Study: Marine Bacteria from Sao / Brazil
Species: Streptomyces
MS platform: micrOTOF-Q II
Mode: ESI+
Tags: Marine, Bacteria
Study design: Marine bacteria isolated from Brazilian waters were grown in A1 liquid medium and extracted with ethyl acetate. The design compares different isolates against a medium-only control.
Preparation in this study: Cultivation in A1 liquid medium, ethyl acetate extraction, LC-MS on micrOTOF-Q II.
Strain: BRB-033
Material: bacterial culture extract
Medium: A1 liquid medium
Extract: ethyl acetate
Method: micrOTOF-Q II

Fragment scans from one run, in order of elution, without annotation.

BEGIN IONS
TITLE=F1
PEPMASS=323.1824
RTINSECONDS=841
95.0444 27
98.0595 27
105.0562 32
109.0996 29
110.0214 35
114.0673 30
117.0684 144
119.0802 27
120.0758 29
139.1393 31
145.0655 46
231.1339 31
261.1819 34
276.1436 31
289.1758 60
294.0985 36
303.2020 57
323.1806 999
END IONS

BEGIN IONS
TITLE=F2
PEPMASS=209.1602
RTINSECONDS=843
91.0510 542
92.0510 60
93.0660 592
95.0820 339
97.0275 207
99.0378 92
103.0489 143
105.0664 500
107.0825 999
108.0797 75
109.0973 263
111.0764 98
115.0563 171
117.0699 144
121.0819 163
123.1140 364
131.0862 69
133.0987 74
END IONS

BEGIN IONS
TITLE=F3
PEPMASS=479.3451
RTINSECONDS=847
105.0709 22
119.0844 31
157.1014 23
291.2075 24
317.2227 53
328.1885 52
335.2354 468
336.2376 67
353.2451 67
410.2683 601
411.2697 108
428.2786 999
429.2814 200
446.2894 283
447.2919 53
464.2987 259
465.3026 47
479.3438 134
END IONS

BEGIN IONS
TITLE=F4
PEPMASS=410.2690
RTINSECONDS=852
106.0788 138
237.8949 132
253.1504 187
277.2201 261
293.1774 143
302.1793 162
307.2683 127
317.2290 407
318.2289 143
335.2358 999
336.2366 294
358.2811 132
366.0414 143
393.2115 193
394.3125 160
397.1614 127
408.2725 322
410.2709 371
END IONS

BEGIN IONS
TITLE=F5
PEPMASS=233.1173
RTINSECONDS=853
92.0433 66
93.0470 32
97.0047 49
109.0104 999
110.0076 57
111.0070 87
118.0543 85
124.0198 221
125.0258 35
151.0308 456
152.0341 80
END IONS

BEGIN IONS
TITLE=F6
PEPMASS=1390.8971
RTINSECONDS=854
410.2660 165
411.2794 34
428.2749 393
429.2813 82
446.2854 306
447.2937 94
448.2961 42
464.2983 999
465.3010 281
466.3033 61
481.3280 41
482.3316 39
486.2879 32
927.5942 558
928.5966 294
929.5966 121
930.6039 32
END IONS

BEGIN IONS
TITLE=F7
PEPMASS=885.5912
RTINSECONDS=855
335.2383 272
336.2375 328
337.2462 92
410.2692 215
411.2695 229
412.2792 191
428.2791 325
429.2791 352
430.2873 179
446.2836 75
464.3020 300
465.2993 478
466.3121 518
467.3093 115
481.3272 741
482.3303 999
483.3309 547
484.3264 116
END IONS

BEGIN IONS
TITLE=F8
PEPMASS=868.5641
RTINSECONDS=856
318.2288 86
335.2374 343
336.2380 312
337.2489 247
410.2679 189
411.2729 188
412.2826 375
428.2816 305
429.2788 317
430.2920 270
431.2920 97
446.2889 204
447.2838 204
448.3040 279
464.2980 756
465.3015 999
466.3155 982
467.3207 211
END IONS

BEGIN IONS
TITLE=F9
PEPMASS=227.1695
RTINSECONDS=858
91.0507 501
93.0646 461
95.0790 390
96.0852 108
97.0237 135
99.0403 129
103.0518 183
105.0684 271
107.0811 999
108.0831 141
109.0916 278
111.0421 139
115.0590 107
121.0874 235
123.1139 352
131.0855 142
135.0815 120
139.0703 104
END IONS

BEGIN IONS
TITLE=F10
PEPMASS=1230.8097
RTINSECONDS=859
369.2425 33
405.2638 999
406.2673 347
407.2699 60
423.3200 29
809.5192 715
810.5221 410
811.5247 110
812.5216 23
827.5653 27
END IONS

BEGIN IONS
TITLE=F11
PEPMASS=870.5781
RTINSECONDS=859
319.2350 100
320.2443 64
337.2525 224
338.2539 258
339.2590 74
412.2843 447
413.2846 509
414.2892 166
430.2943 257
431.2984 326
432.3040 64
448.3055 283
449.3056 296
450.3059 80
466.3147 904
467.3192 999
468.3213 377
469.3129 46
END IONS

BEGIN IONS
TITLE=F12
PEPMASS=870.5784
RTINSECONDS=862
319.2352 70
320.2451 81
337.2515 277
338.2566 259
339.2621 78
412.2810 464
413.2870 574
414.2864 181
430.2928 240
431.2971 279
432.2972 103
448.3045 257
449.3080 326
450.3116 99
466.3130 952
467.3164 999
468.3172 409
469.3192 43
END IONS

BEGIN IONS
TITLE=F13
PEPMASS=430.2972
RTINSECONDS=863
97.0608 70
100.0740 340
105.0719 146
107.0977 125
119.0804 72
133.0965 70
272.1965 97
273.1836 74
319.2304 189
337.2499 405
358.2268 63
393.2773 70
411.2859 570
412.2860 784
413.2927 181
414.2858 91
428.2813 135
430.2974 999
END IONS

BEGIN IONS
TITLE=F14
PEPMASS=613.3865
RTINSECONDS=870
105.0713 17
369.2382 27
386.1363 15
405.2627 120
406.2618 38
415.3286 26
416.3171 26
432.1339 18
513.3630 237
514.3586 151
515.3757 41
593.4081 39
594.3954 25
598.4110 22
610.4031 17
611.2598 27
611.3871 22
613.3813 999
END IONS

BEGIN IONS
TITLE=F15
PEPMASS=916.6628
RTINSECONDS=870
336.2302 87
430.2748 119
438.2982 177
439.2965 186
456.3105 229
457.3191 163
474.3094 144
483.3393 131
492.3229 486
493.3295 691
494.3350 296
495.3371 101
509.3518 99
510.3505 240
511.3480 128
514.3085 999
515.3091 226
901.6298 100
END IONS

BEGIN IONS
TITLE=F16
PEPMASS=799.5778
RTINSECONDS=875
105.0651 185
297.2374 140
337.2565 205
355.2628 484
356.2653 435
357.2419 291
359.2485 166
373.2705 917
374.2699 999
391.1307 187
392.1915 166
393.2520 589
394.2795 304
395.2387 205
426.3134 137
468.2126 285
570.3151 158
763.4887 148
END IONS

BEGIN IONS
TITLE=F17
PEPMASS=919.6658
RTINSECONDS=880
337.2604 92
440.3115 258
441.1746 69
441.3184 462
442.3196 164
456.2621 90
458.3093 98
460.3456 106
478.3382 79
494.3501 505
495.3467 894
496.3470 523
497.3418 150
498.3354 94
514.2985 306
515.3015 103
516.3261 999
517.3261 273
END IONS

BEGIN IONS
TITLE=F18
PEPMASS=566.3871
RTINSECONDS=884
98.0948 6
114.0979 7
150.1340 14
307.1870 9
355.2693 7
370.2717 8
371.2573 10
373.2665 32
391.2836 22
398.3010 29
399.3022 6
412.3201 77
413.3258 22
430.3306 288
431.3344 76
432.3370 16
564.3313 16
566.3825 999
END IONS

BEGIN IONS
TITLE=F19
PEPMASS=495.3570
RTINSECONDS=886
104.0725 70
105.0668 76
319.2495 69
335.2397 317
336.2403 105
353.2398 73
424.2780 642
425.2845 216
440.3150 816
441.3205 273
442.2915 999
443.3089 185
458.3287 209
460.2993 412
461.3032 78
476.3470 78
477.3266 73
478.3156 360
END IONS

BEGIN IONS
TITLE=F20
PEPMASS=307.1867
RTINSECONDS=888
81.0174 84
95.0834 93
99.0227 192
103.0594 124
105.0645 217
110.0571 122
111.0792 129
111.1291 81
118.1013 111
121.0991 95
123.1105 88
152.0502 88
200.1752 108
251.1498 102
271.0891 108
291.0595 104
291.1949 170
307.1860 999
END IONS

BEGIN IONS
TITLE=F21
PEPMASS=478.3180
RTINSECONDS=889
101.0568 270
105.0667 364
107.0801 476
111.0408 307
121.0896 307
148.0387 353
317.2267 429
335.2331 999
337.2397 451
353.2524 353
424.2821 711
426.2843 469
442.2974 538
444.3010 812
445.2504 538
461.3130 325
476.2243 397
476.3826 357
END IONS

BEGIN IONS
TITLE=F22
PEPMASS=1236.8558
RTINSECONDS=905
335.2365 83
353.2474 474
354.2514 127
371.2575 216
372.2594 64
389.2690 645
390.2705 204
407.2789 174
408.2827 50
424.3062 560
425.3074 155
813.5491 209
814.5519 97
815.5507 37
830.5780 999
831.5798 576
832.5820 191
833.5803 37
END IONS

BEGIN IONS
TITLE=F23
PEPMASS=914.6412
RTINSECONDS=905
100.0719 134
320.2495 47
337.2610 64
338.2547 56
440.3394 46
454.3280 241
455.3361 462
456.3350 363
457.3277 55
472.3423 67
473.3468 66
474.3428 48
491.3591 88
494.3770 51
508.3645 519
509.3613 999
510.3666 535
511.3696 116
END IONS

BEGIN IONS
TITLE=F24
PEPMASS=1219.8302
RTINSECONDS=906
271.1712 36
335.2365 116
353.2472 650
354.2489 158
355.2539 27
371.2572 340
372.2607 98
389.2686 615
390.2726 154
391.2744 26
407.2770 104
408.2834 31
813.5501 999
814.5526 526
815.5565 161
816.5552 35
830.5753 22
END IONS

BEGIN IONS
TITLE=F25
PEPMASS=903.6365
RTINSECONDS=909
337.2549 344
426.2983 726
427.2885 486
428.3028 208
444.3119 234
445.3098 157
446.3133 232
480.3304 451
481.3307 999
482.3259 647
483.3325 307
497.3336 178
498.3497 266
500.1818 286
500.3152 270
501.2921 264
502.3074 681
608.3942 183
END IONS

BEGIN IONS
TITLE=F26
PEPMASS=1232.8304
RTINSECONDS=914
369.2406 121
370.2433 42
371.2561 27
387.2516 114
388.2555 29
389.2656 25
407.2778 37
422.2904 999
423.2920 288
424.2976 66
826.5440 181
827.5482 108
828.5602 296
829.5646 138
830.5682 63
831.5698 27
END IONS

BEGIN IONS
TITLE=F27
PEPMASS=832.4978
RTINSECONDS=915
351.2148 22
369.2293 21
413.1867 23
422.2874 20
425.3021 21
427.2440 999
428.2479 840
429.2544 448
430.2650 156
431.1825 48
432.2827 22
470.2827 38
832.4990 54
END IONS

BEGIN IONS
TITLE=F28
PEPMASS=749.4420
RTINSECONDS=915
275.1995 27
277.2141 31
293.2095 93
295.2224 25
311.2231 255
312.2307 30
313.2422 102
329.2291 73
331.2453 85
333.2561 26
345.1804 999
346.1857 170
347.1857 54
351.2344 39
369.2414 34
422.2897 160
423.2968 22
531.3904 23
END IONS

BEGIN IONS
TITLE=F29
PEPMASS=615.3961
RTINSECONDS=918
98.0576 274
114.0905 657
211.1403 342
264.1177 268
278.0810 296
284.1008 980
297.2287 253
355.2432 654
369.2370 999
387.2673 552
405.2685 259
429.1781 225
448.2968 265
524.2817 284
596.3301 290
597.3184 657
598.3079 435
613.4526 265
END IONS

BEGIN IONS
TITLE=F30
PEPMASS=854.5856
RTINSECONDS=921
297.2458 22
304.1840 50
306.2040 33
321.2537 69
322.2577 61
339.2663 186
340.2729 203
414.2954 774
415.3022 566
416.3066 129
432.3072 537
433.3141 271
434.3104 101
450.3223 999
451.0514 24
451.3251 734
452.1665 20
452.3248 221
END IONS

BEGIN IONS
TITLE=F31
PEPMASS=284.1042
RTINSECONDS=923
91.0523 45
95.0771 40
105.0696 89
118.0315 50
119.0783 42
123.0852 57
124.1144 39
134.0464 56
140.0475 866
141.0470 80
142.0592 47
167.0619 271
185.0679 142
195.0536 38
238.0903 130
267.1873 43
268.1408 38
284.1018 999
END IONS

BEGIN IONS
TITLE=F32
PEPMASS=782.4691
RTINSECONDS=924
269.1939 216
327.2604 235
333.2523 98
335.2265 97
345.2743 167
414.2995 223
415.2978 136
432.3127 89
450.3240 239
451.3158 99
472.2959 116
554.3669 79
589.3840 138
606.3809 943
607.3900 999
608.4041 542
609.4008 342
782.4618 215
END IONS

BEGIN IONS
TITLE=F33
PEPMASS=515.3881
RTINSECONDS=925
128.1034 21
479.3595 46
480.3619 21
497.3725 999
498.3759 317
499.3793 72
515.3835 477
END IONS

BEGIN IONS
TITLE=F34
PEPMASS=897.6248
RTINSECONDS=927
329.2184 93
339.2621 195
340.2723 102
414.2992 650
415.3030 427
416.2977 97
430.2934 78
432.3067 999
433.3155 204
449.2585 86
450.3219 630
451.3248 214
452.3038 101
515.3842 271
521.3767 86
537.3586 321
538.3687 205
687.4636 102
END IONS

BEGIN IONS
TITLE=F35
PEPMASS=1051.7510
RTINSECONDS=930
515.3794 24
537.3646 999
538.3668 332
539.3771 105
1051.7404 70
END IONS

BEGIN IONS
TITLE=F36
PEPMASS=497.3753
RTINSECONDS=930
108.0937 420
109.0945 380
113.0638 373
310.1149 506
314.1032 500
322.1015 540
351.2171 546
353.2589 613
355.2383 406
359.1506 493
389.2779 433
405.1835 520
427.2682 666
429.3082 899
447.3014 420
464.2769 600
477.0678 446
495.2509 999
END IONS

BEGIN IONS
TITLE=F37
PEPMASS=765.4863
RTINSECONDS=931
146.0633 103
158.0592 130
251.1792 91
269.1880 199
335.2308 80
438.2845 67
495.3614 89
497.3468 96
515.3818 65
530.3719 90
537.3670 306
538.3705 93
539.3696 110
548.3827 910
549.3890 999
550.3854 276
551.3914 191
552.3303 74
END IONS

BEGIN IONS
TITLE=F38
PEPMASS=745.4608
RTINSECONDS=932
337.2349 171
353.2342 999
354.2421 185
359.2534 226
375.1900 135
413.1463 146
415.2187 138
418.1599 191
510.3436 174
511.3593 198
512.3442 166
528.3508 511
529.3557 262
530.3698 136
534.3405 901
535.3401 282
609.1776 133
743.3669 178
END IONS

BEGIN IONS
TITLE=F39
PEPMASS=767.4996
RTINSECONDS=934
100.0723 80
158.0620 97
269.1856 63
271.2065 122
403.3148 66
440.3032 79
481.3503 88
482.3393 63
514.3679 69
532.3898 197
533.3927 65
548.3777 195
549.3902 182
550.3969 570
551.4024 386
552.4014 142
765.4803 416
767.4941 999
END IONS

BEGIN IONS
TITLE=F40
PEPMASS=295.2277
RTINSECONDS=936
91.0514 772
95.0794 772
104.0429 621
109.0956 606
120.0434 696
121.0751 999
122.0983 878
130.0383 606
132.0774 606
141.0689 666
149.0340 696
254.2010 636
268.0940 727
269.0866 651
269.1558 621
277.2269 923
279.2505 666
282.0941 787
END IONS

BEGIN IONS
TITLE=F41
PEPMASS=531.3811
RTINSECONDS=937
102.0872 124
453.3468 35
454.3414 22
471.3542 63
489.3604 38
490.3681 24
495.3588 57
496.3482 20
511.3429 26
513.3671 999
514.3635 327
515.3765 86
531.3752 590
END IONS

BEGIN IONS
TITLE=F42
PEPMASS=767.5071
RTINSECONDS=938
159.0667 63
253.1946 182
269.1926 73
271.2085 202
325.1705 64
350.1650 70
466.3008 103
481.3516 88
532.3820 178
533.3885 68
537.3605 67
548.3868 116
549.3903 103
550.3994 559
551.4025 634
552.4005 130
765.4829 326
767.4999 999
END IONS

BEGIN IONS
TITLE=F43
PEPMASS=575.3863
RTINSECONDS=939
130.0345 106
305.1617 98
306.1640 97
321.2081 81
327.1433 82
330.1228 91
353.2500 114
421.2632 94
505.3448 83
513.3698 299
514.3702 101
531.3716 208
532.3720 93
539.3850 75
557.3653 961
558.3597 515
559.3568 124
575.3885 999
END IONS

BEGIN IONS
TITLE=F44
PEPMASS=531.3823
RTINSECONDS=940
102.0889 171
453.3424 26
471.3551 77
472.3566 27
489.3682 45
495.3551 71
496.3591 24
513.3669 999
514.3701 342
515.3741 66
531.3771 614
END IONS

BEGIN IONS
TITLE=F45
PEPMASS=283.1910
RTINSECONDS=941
91.0488 999
95.0830 286
99.0517 219
101.0789 178
103.0471 141
105.0689 732
106.0750 297
109.0667 223
116.0473 212
117.0666 320
118.0795 152
130.0734 137
131.0752 156
133.1127 137
175.1128 163
266.1101 149
268.0440 178
281.2551 160
END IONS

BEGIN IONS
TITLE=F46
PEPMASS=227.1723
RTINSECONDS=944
91.0491 526
93.0637 139
95.0806 999
96.0803 258
97.0649 489
103.0496 316
105.0615 320
107.0835 485
109.0931 300
112.0352 98
118.0745 92
119.0842 221
123.1117 110
126.0404 108
127.0717 110
128.0749 96
129.0639 100
209.8228 100
END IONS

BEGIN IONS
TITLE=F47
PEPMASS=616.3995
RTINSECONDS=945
107.0871 70
109.1146 42
120.0757 47
287.1034 121
291.2022 39
309.2072 39
351.2235 61
354.1314 37
371.2489 41
405.2556 74
580.2077 37
580.3636 202
581.3625 47
582.2801 43
598.3829 999
599.3834 399
600.3964 76
614.2742 58
END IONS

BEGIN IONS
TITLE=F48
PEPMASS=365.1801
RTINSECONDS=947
112.0393 27
120.0787 71
287.0993 104
292.0891 18
308.1054 18
309.1167 26
315.1891 27
319.0948 30
320.1011 40
333.1085 18
334.1287 62
335.1262 258
336.1291 71
337.1276 101
349.1422 52
350.1496 66
351.1472 17
365.1777 999
END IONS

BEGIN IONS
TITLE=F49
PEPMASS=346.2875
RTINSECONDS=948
91.0471 155
95.0800 292
97.0607 161
107.0810 172
108.0438 142
109.0739 269
127.1064 110
130.1656 216
135.0647 176
264.2068 112
270.1049 121
275.1907 226
277.2117 999
291.1862 377
293.2072 586
294.2141 277
295.2260 717
311.2222 229
END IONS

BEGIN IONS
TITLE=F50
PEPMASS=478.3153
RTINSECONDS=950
119.0904 112
133.1007 137
317.2220 105
318.2329 115
319.2323 136
335.2381 655
336.2490 106
337.2476 420
338.2528 107
424.2838 427
426.2990 999
427.2899 268
442.3008 896
443.3147 198
444.2984 266
460.3107 192
464.2969 151
476.3314 131
END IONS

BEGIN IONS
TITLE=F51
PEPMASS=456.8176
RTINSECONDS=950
120.0809 164
129.0997 151
270.1842 130
298.2036 216
299.1920 101
367.2208 100
374.2360 115
383.2960 431
385.3088 207
386.2508 157
401.3001 999
402.3082 659
403.2965 296
417.2920 112
421.2844 103
422.2820 114
442.2782 176
445.2714 116
END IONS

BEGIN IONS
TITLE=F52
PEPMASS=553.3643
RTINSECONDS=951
107.0893 16
288.2405 18
308.1305 38
324.0886 19
327.0849 22
355.2601 88
373.2682 54
427.2229 16
437.1663 17
495.2338 17
499.3019 16
500.2915 17
501.3105 26
534.3384 26
537.3586 21
550.7330 19
551.3367 22
553.3610 999
END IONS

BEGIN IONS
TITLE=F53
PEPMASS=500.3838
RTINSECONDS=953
117.0887 999
291.2213 222
338.2480 205
349.2537 143
352.1096 113
363.2242 119
366.2252 117
367.2402 119
371.0919 113
407.2997 157
427.3047 197
439.2095 157
443.1538 151
461.3415 165
465.3795 127
483.3471 656
484.3425 210
485.3757 145
END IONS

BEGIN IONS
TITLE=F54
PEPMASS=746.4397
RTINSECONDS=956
289.1872 62
355.2183 154
356.2295 57
357.2368 61
482.3222 79
483.3243 52
484.3394 94
496.3332 55
551.4022 111
553.3536 140
554.3688 94
555.3700 183
570.3660 999
570.5447 50
571.3655 428
572.3787 833
573.3867 361
746.4317 586
END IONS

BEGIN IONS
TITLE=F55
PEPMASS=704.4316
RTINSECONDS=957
339.2608 50
351.1995 46
353.2328 117
371.2099 56
372.2114 46
375.2036 43
376.1312 132
377.1400 48
377.2312 43
469.3597 53
510.3396 202
511.3474 999
512.3560 354
528.3414 117
529.3607 870
530.3614 424
531.3564 49
702.3122 43
END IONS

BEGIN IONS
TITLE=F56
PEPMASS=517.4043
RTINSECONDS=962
105.0668 26
128.1116 50
135.1123 23
337.2495 29
355.2670 33
462.2727 29
463.2515 21
480.2750 230
481.2848 111
482.2767 41
483.3928 271
484.3913 71
498.2860 44
499.3958 120
500.1978 24
500.3803 57
501.4022 126
517.3988 999
END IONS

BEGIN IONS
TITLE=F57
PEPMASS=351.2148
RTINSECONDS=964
91.0527 6
105.0274 5
112.0375 7
131.0861 5
193.0847 5
275.0954 6
289.2096 22
292.1412 12
293.1321 15
296.2269 15
297.2278 12
335.2088 10
349.1746 11
351.2135 999
END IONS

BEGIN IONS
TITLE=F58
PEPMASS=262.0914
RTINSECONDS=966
97.0081 41
98.0070 21
99.0230 242
100.0248 25
112.0245 32
113.0275 62
126.0352 999
127.0380 114
128.0311 37
262.0887 585
END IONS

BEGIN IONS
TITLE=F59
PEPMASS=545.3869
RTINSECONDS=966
126.0414 463
262.0896 369
263.1039 160
305.1698 214
319.1842 189
334.2286 158
353.2597 218
371.2509 209
383.3227 999
384.3534 200
387.2496 162
446.2845 446
492.2230 178
525.3640 457
526.3628 281
542.3722 189
543.2365 230
543.4088 160
END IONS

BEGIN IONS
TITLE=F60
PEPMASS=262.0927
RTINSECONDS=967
97.0071 73
99.0224 231
100.0267 20
112.0214 36
113.0298 63
126.0360 999
127.0372 96
128.0328 39
262.0895 415
END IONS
